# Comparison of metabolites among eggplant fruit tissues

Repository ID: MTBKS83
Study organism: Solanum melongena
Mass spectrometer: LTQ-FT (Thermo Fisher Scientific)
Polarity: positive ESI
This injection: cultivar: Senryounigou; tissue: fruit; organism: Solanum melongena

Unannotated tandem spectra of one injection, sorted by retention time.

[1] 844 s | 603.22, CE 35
295.26 (10), 394.14 (27), 395.24 (8), 411.19 (100), 412.35 (20), 557.31 (3), 585.18 (17), 586.25 (13)

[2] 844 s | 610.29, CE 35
195.17 (16), 236.18 (10), 365.29 (13), 368.34 (10), 397.25 (100), 398.30 (28), 436.15 (14), 448.30 (97), 449.30 (25), 577.34 (26)

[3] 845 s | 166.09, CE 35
120.09 (100), 121.09 (9), 149.13 (5)

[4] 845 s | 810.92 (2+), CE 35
666.07 (27), 680.07 (100), 681.05 (17), 722.47 (18), 736.41 (88), 737.04 (87), 787.93 (17), 793.00 (17), 1164.58 (30), 1165.57 (21)

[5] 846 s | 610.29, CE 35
195.09 (19), 236.29 (10), 365.27 (16), 368.31 (9), 397.29 (91), 398.35 (28), 436.22 (12), 448.27 (100), 449.28 (25), 577.30 (26)

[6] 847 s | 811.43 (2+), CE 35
666.19 (16), 680.12 (55), 681.15 (11), 722.50 (11), 736.65 (100), 737.58 (17), 788.63 (10), 1164.54 (20), 1165.57 (13), 1221.72 (9)

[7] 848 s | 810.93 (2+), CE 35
666.11 (17), 679.87 (32), 680.57 (26), 736.69 (100), 737.64 (17), 788.14 (15), 793.45 (11), 1065.62 (9), 1164.57 (17), 1165.55 (9)

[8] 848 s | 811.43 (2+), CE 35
665.92 (9), 680.16 (68), 681.07 (13), 722.36 (12), 723.05 (11), 736.62 (100), 737.64 (20), 788.10 (15), 1164.64 (19), 1165.69 (12)

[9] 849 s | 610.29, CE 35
195.19 (17), 365.23 (13), 368.24 (11), 397.30 (100), 398.32 (22), 436.24 (15), 448.27 (100), 449.29 (24), 577.27 (27), 578.31 (9)

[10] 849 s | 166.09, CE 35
120.13 (100), 121.12 (8), 149.17 (5)

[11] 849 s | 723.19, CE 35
339.22 (47), 351.06 (28), 353.07 (86), 512.94 (100), 634.23 (48), 680.79 (24), 701.80 (33), 704.86 (98), 705.51 (42), 708.14 (39)

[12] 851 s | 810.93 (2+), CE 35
666.11 (25), 680.12 (82), 680.99 (21), 722.34 (14), 723.00 (16), 736.44 (100), 737.09 (72), 788.13 (22), 1164.66 (30), 1221.67 (13)

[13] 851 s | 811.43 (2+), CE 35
666.16 (28), 680.10 (92), 681.15 (19), 722.68 (21), 736.40 (91), 737.11 (100), 787.87 (16), 788.56 (17), 1164.59 (31), 1165.54 (17)

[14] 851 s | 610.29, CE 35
195.07 (15), 365.18 (13), 368.29 (13), 396.46 (9), 397.33 (100), 398.33 (21), 436.17 (14), 448.29 (88), 449.26 (23), 577.34 (22)

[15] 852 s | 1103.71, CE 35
485.35 (12), 486.40 (12), 647.39 (20), 665.36 (100), 666.43 (34), 892.46 (14), 1043.50 (40), 1044.59 (15), 1083.64 (20), 1084.65 (17)

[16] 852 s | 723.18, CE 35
293.19 (24), 311.38 (26), 353.19 (100), 512.89 (76), 521.68 (22), 653.30 (23), 659.43 (39), 704.63 (58), 705.37 (24), 706.69 (39)

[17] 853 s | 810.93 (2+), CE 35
666.14 (21), 680.12 (69), 681.10 (10), 722.66 (19), 736.61 (100), 737.53 (28), 788.21 (15), 1065.61 (11), 1164.58 (20), 1165.56 (13)

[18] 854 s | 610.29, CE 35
195.06 (16), 236.24 (10), 365.42 (12), 368.30 (9), 397.27 (100), 398.29 (22), 436.24 (12), 448.23 (91), 449.27 (20), 577.34 (23)

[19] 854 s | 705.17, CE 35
338.48 (28), 339.21 (66), 512.83 (100), 513.48 (72), 601.42 (24), 608.73 (26), 625.03 (28), 685.54 (46), 686.39 (47), 688.07 (41)

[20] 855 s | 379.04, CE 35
310.02 (100), 310.99 (12), 311.97 (28)

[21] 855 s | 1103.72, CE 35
647.38 (17), 648.26 (13), 665.29 (100), 666.37 (34), 892.41 (12), 1043.45 (28), 1044.60 (14), 1045.59 (12), 1083.66 (18), 1084.77 (15)

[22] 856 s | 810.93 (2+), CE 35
665.96 (19), 680.11 (100), 681.12 (20), 722.65 (25), 736.40 (85), 737.13 (100), 788.17 (21), 1065.52 (15), 1164.61 (35), 1165.64 (20)

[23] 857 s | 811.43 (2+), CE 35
665.94 (9), 680.09 (58), 681.17 (11), 722.62 (9), 736.61 (100), 737.58 (17), 787.85 (9), 788.67 (12), 1164.63 (15), 1165.70 (11)

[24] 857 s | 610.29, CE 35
195.09 (16), 236.23 (9), 365.20 (13), 368.18 (11), 397.30 (100), 398.31 (26), 436.29 (12), 448.25 (94), 449.31 (21), 577.36 (26)

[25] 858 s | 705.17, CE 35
339.17 (74), 512.85 (100), 539.86 (17), 607.76 (42), 623.96 (21), 626.99 (34), 675.31 (43), 682.53 (12), 690.28 (12), 690.95 (23)

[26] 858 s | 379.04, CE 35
310.02 (100), 311.11 (14), 312.02 (28)

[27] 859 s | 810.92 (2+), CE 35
666.11 (21), 680.07 (69), 681.14 (11), 722.57 (17), 736.65 (100), 737.56 (17), 788.14 (19), 1164.62 (22), 1165.58 (13), 1221.70 (10)

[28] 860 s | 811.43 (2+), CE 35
666.11 (16), 680.13 (55), 681.04 (13), 722.73 (17), 736.63 (100), 737.60 (24), 788.23 (19), 1065.50 (10), 1164.59 (16), 1165.62 (11)

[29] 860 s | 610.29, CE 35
195.11 (17), 365.22 (13), 396.48 (11), 397.31 (100), 398.35 (22), 436.24 (15), 448.23 (94), 449.34 (22), 577.35 (22), 578.37 (11)

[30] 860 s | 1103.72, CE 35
485.34 (16), 486.47 (17), 647.42 (29), 665.32 (100), 666.35 (50), 892.52 (22), 1043.41 (45), 1044.55 (22), 1083.54 (25), 1084.64 (17)

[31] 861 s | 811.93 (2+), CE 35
666.13 (11), 680.14 (53), 681.10 (11), 736.66 (100), 737.57 (18), 787.88 (9), 793.70 (9), 1164.58 (17), 1165.57 (12), 1221.63 (10)

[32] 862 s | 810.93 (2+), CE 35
666.11 (16), 679.81 (37), 680.54 (37), 736.65 (100), 737.46 (13), 788.19 (14), 1065.65 (8), 1164.53 (17), 1165.65 (10), 1221.57 (10)

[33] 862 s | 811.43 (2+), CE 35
666.06 (20), 680.05 (51), 681.10 (11), 722.65 (17), 736.70 (100), 737.61 (15), 787.82 (11), 788.67 (9), 1164.51 (15), 1165.62 (8)

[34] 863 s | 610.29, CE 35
195.15 (15), 365.26 (13), 368.31 (9), 397.19 (100), 398.27 (24), 436.23 (13), 448.26 (92), 449.30 (20), 577.38 (21), 578.33 (8)

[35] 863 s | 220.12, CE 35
72.08 (4), 90.04 (40), 116.13 (6), 174.20 (4), 184.17 (27), 185.19 (3), 202.11 (100), 203.24 (10)

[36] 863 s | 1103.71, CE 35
485.42 (17), 486.44 (16), 607.46 (15), 647.35 (24), 665.30 (100), 666.36 (45), 1043.44 (41), 1044.58 (16), 1083.67 (21), 1084.64 (16)

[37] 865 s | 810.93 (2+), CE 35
666.29 (35), 680.10 (98), 681.04 (23), 723.10 (19), 736.38 (100), 737.09 (100), 788.09 (27), 1065.49 (19), 1164.62 (37), 1221.65 (16)

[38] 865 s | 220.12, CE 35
72.00 (4), 90.01 (44), 116.00 (6), 174.14 (5), 184.09 (33), 202.15 (100), 203.21 (10)

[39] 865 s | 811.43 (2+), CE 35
666.54 (17), 680.09 (93), 681.06 (16), 722.71 (28), 736.35 (83), 737.10 (100), 787.98 (22), 788.63 (16), 1164.64 (29), 1165.60 (19)

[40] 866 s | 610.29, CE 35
195.18 (15), 236.19 (11), 365.27 (13), 368.26 (12), 397.30 (99), 398.35 (27), 436.21 (13), 448.25 (100), 449.26 (25), 577.35 (25)

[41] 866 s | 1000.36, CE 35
338.39 (37), 609.76 (53), 641.05 (50), 725.70 (51), 806.20 (66), 838.24 (100), 839.24 (100), 907.36 (38), 916.79 (58), 981.51 (89)

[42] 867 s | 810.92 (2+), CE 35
665.93 (12), 666.55 (13), 680.14 (76), 681.19 (13), 722.64 (13), 736.67 (100), 737.55 (19), 788.02 (17), 1164.70 (20), 1165.65 (13)

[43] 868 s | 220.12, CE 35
90.04 (42), 116.02 (7), 174.08 (6), 184.08 (35), 202.15 (100), 203.22 (9)

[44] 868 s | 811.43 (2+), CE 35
666.11 (15), 680.10 (63), 681.01 (11), 722.74 (17), 736.61 (100), 737.56 (15), 788.10 (14), 793.30 (10), 1164.63 (19), 1165.61 (14)

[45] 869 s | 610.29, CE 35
195.15 (14), 236.29 (7), 365.24 (11), 368.32 (12), 397.28 (100), 398.47 (24), 436.22 (11), 448.27 (91), 449.30 (23), 577.34 (24)

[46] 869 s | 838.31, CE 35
321.20 (20), 338.35 (11), 339.14 (34), 460.39 (9), 496.21 (14), 514.18 (100), 515.19 (27), 812.51 (10), 819.47 (15), 820.51 (12)

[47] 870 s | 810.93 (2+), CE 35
665.82 (11), 666.50 (11), 680.12 (62), 681.04 (11), 722.60 (16), 736.64 (100), 737.67 (13), 788.16 (15), 1164.54 (18), 1165.55 (10)

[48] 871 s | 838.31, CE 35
321.23 (31), 339.21 (34), 460.16 (6), 478.28 (7), 496.33 (15), 514.24 (100), 515.39 (19), 627.44 (8), 819.68 (12), 820.42 (10)

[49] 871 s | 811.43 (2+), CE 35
666.10 (18), 679.86 (34), 680.61 (33), 722.64 (13), 736.64 (100), 737.61 (19), 788.65 (11), 1065.58 (10), 1164.56 (19), 1165.62 (11)

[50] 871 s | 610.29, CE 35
195.16 (15), 365.19 (11), 368.26 (13), 397.26 (100), 398.31 (21), 436.15 (14), 448.30 (93), 449.31 (27), 577.32 (23), 578.40 (10)

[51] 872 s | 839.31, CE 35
321.27 (27), 339.11 (47), 496.16 (9), 514.20 (100), 515.19 (15), 516.28 (10), 627.40 (11), 663.19 (14), 820.16 (18), 821.28 (9)

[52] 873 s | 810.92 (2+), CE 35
666.15 (18), 680.11 (65), 722.66 (15), 736.69 (100), 737.62 (28), 788.20 (16), 793.23 (10), 1065.51 (10), 1164.58 (16), 1165.59 (13)

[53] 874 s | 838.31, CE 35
338.35 (20), 339.25 (48), 340.04 (13), 496.41 (23), 514.21 (100), 515.16 (29), 627.40 (31), 628.17 (13), 819.55 (32), 820.54 (24)

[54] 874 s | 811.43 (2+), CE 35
665.94 (11), 680.15 (53), 681.10 (11), 722.65 (14), 736.64 (100), 737.60 (18), 788.22 (13), 793.61 (12), 1164.62 (18), 1165.56 (12)

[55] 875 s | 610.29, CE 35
195.12 (14), 365.24 (12), 368.21 (13), 397.29 (100), 398.31 (23), 436.17 (13), 448.28 (98), 449.33 (25), 577.30 (24), 578.30 (10)

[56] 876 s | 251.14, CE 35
89.18 (15), 114.10 (7), 115.19 (4), 163.08 (10), 192.10 (7), 234.13 (100), 235.12 (15)

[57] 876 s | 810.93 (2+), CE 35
665.85 (11), 679.80 (28), 680.58 (40), 722.64 (13), 736.66 (100), 737.64 (18), 788.25 (19), 1164.56 (20), 1165.62 (11), 1221.52 (11)

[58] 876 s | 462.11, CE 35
163.06 (7), 228.08 (35), 229.13 (4), 270.06 (37), 271.17 (4), 288.19 (12), 416.15 (11), 426.10 (6), 444.14 (100), 445.12 (22)

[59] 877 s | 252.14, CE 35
89.17 (15), 114.11 (7), 115.14 (4), 163.11 (9), 192.15 (8), 234.16 (100), 235.15 (14)

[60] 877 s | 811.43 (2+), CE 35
665.84 (16), 666.56 (12), 680.06 (100), 681.12 (15), 722.72 (24), 736.39 (89), 737.10 (99), 788.17 (24), 1164.63 (23), 1165.60 (20)

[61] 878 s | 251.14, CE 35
89.18 (14), 114.12 (6), 115.16 (4), 163.15 (9), 192.14 (7), 234.16 (100), 235.15 (15)

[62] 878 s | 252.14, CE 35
89.06 (12), 114.05 (5), 115.10 (4), 163.06 (8), 192.27 (6), 234.20 (100), 235.23 (15)

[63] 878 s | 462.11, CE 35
163.06 (6), 228.05 (31), 229.18 (3), 270.13 (32), 271.06 (3), 288.19 (11), 416.21 (10), 426.20 (5), 444.13 (100), 445.10 (19)

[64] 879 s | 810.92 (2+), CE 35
665.94 (24), 679.87 (51), 680.61 (57), 722.62 (21), 736.39 (88), 737.17 (100), 788.20 (28), 793.24 (16), 1164.62 (28), 1165.52 (21)

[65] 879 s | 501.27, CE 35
234.19 (8), 251.20 (100)

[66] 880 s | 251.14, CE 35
89.08 (14), 114.09 (5), 115.06 (4), 163.05 (8), 192.23 (8), 234.13 (100), 235.18 (14)

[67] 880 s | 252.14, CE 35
89.11 (15), 114.10 (6), 115.17 (4), 162.96 (8), 192.23 (6), 234.20 (100), 235.19 (14)

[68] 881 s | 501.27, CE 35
234.27 (9), 251.14 (100)

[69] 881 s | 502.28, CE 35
234.27 (7), 251.21 (100), 252.21 (7)

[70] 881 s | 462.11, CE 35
163.15 (7), 228.15 (33), 229.18 (6), 270.14 (34), 271.22 (4), 288.10 (10), 416.17 (13), 426.12 (5), 444.19 (100), 445.26 (18)

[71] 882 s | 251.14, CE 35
89.11 (13), 114.07 (6), 163.05 (9), 192.11 (7), 234.20 (100), 235.28 (14)

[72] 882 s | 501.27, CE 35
234.15 (8), 251.21 (100)

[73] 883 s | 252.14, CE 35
89.08 (13), 114.07 (6), 163.13 (9), 192.19 (8), 234.16 (100), 235.23 (13)

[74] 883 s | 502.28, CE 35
234.16 (7), 251.20 (100), 252.30 (9)

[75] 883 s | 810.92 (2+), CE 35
665.90 (9), 680.13 (58), 681.14 (12), 722.68 (13), 736.62 (100), 737.64 (16), 788.05 (13), 1065.57 (8), 1164.61 (18), 1165.57 (10)

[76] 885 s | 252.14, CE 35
89.13 (13), 114.06 (6), 115.10 (4), 163.13 (9), 192.24 (7), 234.16 (100), 235.17 (14)

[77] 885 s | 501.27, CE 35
234.22 (8), 251.15 (100), 252.27 (3)

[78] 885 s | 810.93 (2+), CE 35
666.66 (19), 679.86 (54), 680.56 (48), 722.56 (24), 736.37 (100), 737.07 (88), 788.12 (25), 1065.53 (15), 1164.56 (26), 1165.62 (17)

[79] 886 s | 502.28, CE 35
234.15 (6), 251.21 (100), 252.26 (10)

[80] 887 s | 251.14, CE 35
89.08 (14), 114.08 (6), 163.04 (8), 192.11 (6), 234.17 (100), 235.21 (14)

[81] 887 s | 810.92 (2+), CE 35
666.11 (14), 680.06 (53), 681.06 (9), 722.67 (17), 736.64 (100), 737.60 (17), 788.22 (14), 793.67 (9), 1164.62 (19), 1165.61 (10)

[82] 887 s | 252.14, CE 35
89.08 (12), 114.18 (6), 115.09 (4), 163.08 (8), 192.13 (6), 234.19 (100), 235.21 (13)

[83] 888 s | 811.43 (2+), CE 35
666.16 (27), 680.13 (87), 681.12 (24), 722.68 (28), 736.44 (100), 737.08 (97), 788.13 (33), 1164.63 (32), 1165.60 (17), 1221.59 (19)

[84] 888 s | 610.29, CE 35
195.13 (16), 236.13 (8), 365.27 (9), 368.34 (8), 397.28 (90), 398.36 (22), 436.25 (12), 448.27 (100), 449.29 (25), 577.33 (23)

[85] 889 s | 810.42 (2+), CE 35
666.07 (26), 680.14 (84), 681.10 (15), 722.70 (25), 736.41 (100), 737.05 (90), 788.23 (20), 1065.52 (12), 1164.57 (31), 1165.57 (15)

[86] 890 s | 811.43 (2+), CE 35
666.06 (13), 679.86 (35), 680.58 (33), 722.63 (13), 736.65 (100), 737.59 (18), 788.00 (13), 1164.61 (20), 1165.66 (9), 1221.67 (8)

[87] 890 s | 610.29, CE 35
195.14 (16), 365.31 (13), 368.24 (9), 397.24 (99), 398.32 (25), 436.10 (14), 448.31 (100), 449.29 (21), 577.30 (21), 578.29 (10)

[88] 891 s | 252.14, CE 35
89.10 (13), 114.07 (6), 115.03 (3), 163.19 (7), 192.17 (8), 234.11 (100), 235.16 (13)

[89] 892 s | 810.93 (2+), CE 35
666.08 (39), 679.77 (55), 680.38 (39), 681.06 (25), 722.71 (27), 736.36 (89), 737.09 (100), 788.20 (32), 1164.59 (32), 1165.61 (17)

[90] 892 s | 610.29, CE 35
195.08 (18), 365.21 (14), 368.18 (9), 397.29 (100), 398.27 (25), 436.15 (12), 448.26 (100), 449.31 (26), 577.32 (26), 578.35 (11)

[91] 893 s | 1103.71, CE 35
485.31 (10), 486.36 (13), 647.44 (19), 665.39 (100), 666.35 (43), 892.42 (19), 1043.48 (31), 1044.49 (16), 1083.64 (23), 1084.72 (17)

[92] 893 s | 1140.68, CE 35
1012.92 (3), 1054.80 (4), 1081.60 (100), 1082.65 (84), 1083.70 (21), 1084.58 (4), 1111.83 (4), 1121.64 (35), 1122.62 (25), 1123.72 (17)

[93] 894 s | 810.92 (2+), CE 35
666.10 (27), 680.13 (86), 680.97 (15), 722.67 (20), 736.39 (100), 737.12 (86), 788.21 (20), 1065.68 (15), 1164.59 (30), 1165.67 (20)

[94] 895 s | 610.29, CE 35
195.10 (14), 365.31 (9), 368.38 (10), 397.26 (100), 398.33 (24), 436.40 (11), 448.29 (86), 449.38 (19), 577.41 (24), 578.34 (8)

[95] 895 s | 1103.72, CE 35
485.29 (14), 486.35 (11), 647.33 (16), 665.32 (100), 666.35 (33), 892.59 (9), 1043.40 (33), 1044.39 (29), 1083.56 (18), 1084.68 (16)

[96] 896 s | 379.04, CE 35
310.03 (100), 311.05 (14), 312.07 (27)

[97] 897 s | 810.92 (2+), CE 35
666.20 (28), 680.11 (100), 681.04 (25), 722.39 (15), 736.38 (96), 737.10 (96), 788.10 (34), 793.63 (17), 1164.67 (34), 1165.62 (19)

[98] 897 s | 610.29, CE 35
195.15 (14), 236.23 (10), 365.30 (14), 368.20 (13), 397.36 (100), 398.36 (23), 436.16 (15), 448.30 (93), 449.40 (23), 577.34 (25)

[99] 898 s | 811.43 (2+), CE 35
666.06 (17), 679.83 (36), 680.57 (34), 722.40 (9), 736.58 (100), 737.55 (27), 788.25 (16), 1164.58 (21), 1165.58 (11), 1221.58 (9)

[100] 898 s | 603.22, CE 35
295.12 (18), 296.12 (4), 394.22 (29), 395.23 (9), 411.21 (100), 412.28 (18), 585.14 (10), 586.42 (8)

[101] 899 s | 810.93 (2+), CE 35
665.92 (11), 679.83 (34), 680.60 (38), 722.43 (11), 736.65 (100), 737.61 (16), 788.18 (19), 1065.50 (9), 1164.61 (21), 1165.60 (11)

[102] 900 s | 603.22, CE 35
295.07 (22), 296.14 (4), 394.22 (27), 395.32 (7), 411.26 (100), 412.34 (17), 583.78 (4), 585.09 (11), 586.29 (9)

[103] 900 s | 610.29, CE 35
195.14 (16), 365.32 (11), 368.26 (9), 397.24 (100), 398.34 (20), 436.19 (12), 448.31 (89), 449.31 (20), 577.30 (22), 578.27 (9)

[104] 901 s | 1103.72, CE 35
485.28 (13), 607.47 (12), 647.39 (28), 648.43 (12), 665.35 (100), 666.51 (37), 1043.42 (37), 1044.50 (22), 1083.64 (16), 1084.66 (16)

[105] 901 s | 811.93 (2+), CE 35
665.93 (8), 666.69 (8), 680.14 (46), 680.96 (10), 722.45 (13), 736.64 (100), 737.46 (15), 788.24 (22), 1164.59 (17), 1165.53 (12)

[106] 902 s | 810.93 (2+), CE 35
666.12 (13), 679.86 (32), 680.53 (33), 722.62 (12), 736.63 (100), 737.60 (18), 788.14 (11), 793.23 (9), 1164.55 (19), 1165.61 (10)

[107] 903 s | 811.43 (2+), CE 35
666.15 (15), 680.13 (59), 681.15 (12), 722.67 (16), 736.63 (100), 737.59 (25), 788.13 (15), 1065.53 (9), 1164.61 (16), 1165.64 (13)

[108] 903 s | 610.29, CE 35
195.12 (14), 365.28 (10), 368.26 (10), 397.23 (100), 398.25 (21), 436.20 (9), 448.28 (89), 449.28 (21), 577.28 (24), 578.36 (8)

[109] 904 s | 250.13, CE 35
173.07 (11), 232.21 (9), 233.28 (8), 234.16 (18), 241.79 (100), 242.72 (4)

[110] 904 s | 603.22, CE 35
295.15 (23), 394.31 (28), 411.25 (100), 412.36 (16), 506.54 (10), 558.47 (8), 583.43 (9), 584.39 (25), 585.29 (10), 586.33 (9)

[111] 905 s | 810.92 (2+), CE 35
666.65 (10), 679.84 (32), 680.60 (30), 722.62 (16), 736.56 (100), 737.45 (20), 788.18 (19), 1164.55 (18), 1165.64 (13), 1221.66 (11)

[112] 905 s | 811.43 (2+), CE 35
666.11 (15), 680.07 (51), 681.01 (12), 722.46 (10), 736.65 (100), 737.62 (20), 788.10 (15), 793.47 (9), 1164.55 (18), 1221.67 (11)

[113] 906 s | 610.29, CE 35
195.20 (16), 365.29 (15), 368.24 (11), 397.32 (100), 398.26 (21), 436.27 (14), 448.29 (98), 449.34 (22), 577.31 (26), 578.32 (8)

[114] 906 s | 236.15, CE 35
72.04 (7), 86.10 (33), 89.05 (10), 114.12 (7), 115.15 (6), 147.12 (18), 176.25 (6), 218.13 (100), 219.16 (14)

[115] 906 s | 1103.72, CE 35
485.38 (12), 486.37 (10), 647.38 (22), 665.31 (100), 666.41 (40), 834.63 (10), 892.48 (14), 1043.48 (27), 1044.58 (21), 1083.67 (26)

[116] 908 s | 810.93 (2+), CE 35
666.15 (16), 680.10 (59), 681.03 (13), 722.71 (13), 736.64 (100), 737.58 (16), 787.88 (10), 793.27 (11), 1164.57 (21), 1165.62 (11)

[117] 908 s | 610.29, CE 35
195.20 (15), 365.28 (12), 368.30 (10), 397.29 (100), 398.28 (21), 436.23 (13), 448.28 (95), 449.33 (24), 577.33 (25), 578.30 (8)

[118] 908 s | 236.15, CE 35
72.08 (7), 86.14 (38), 89.19 (11), 114.04 (8), 115.06 (8), 147.00 (17), 176.14 (7), 218.13 (100), 219.15 (14)
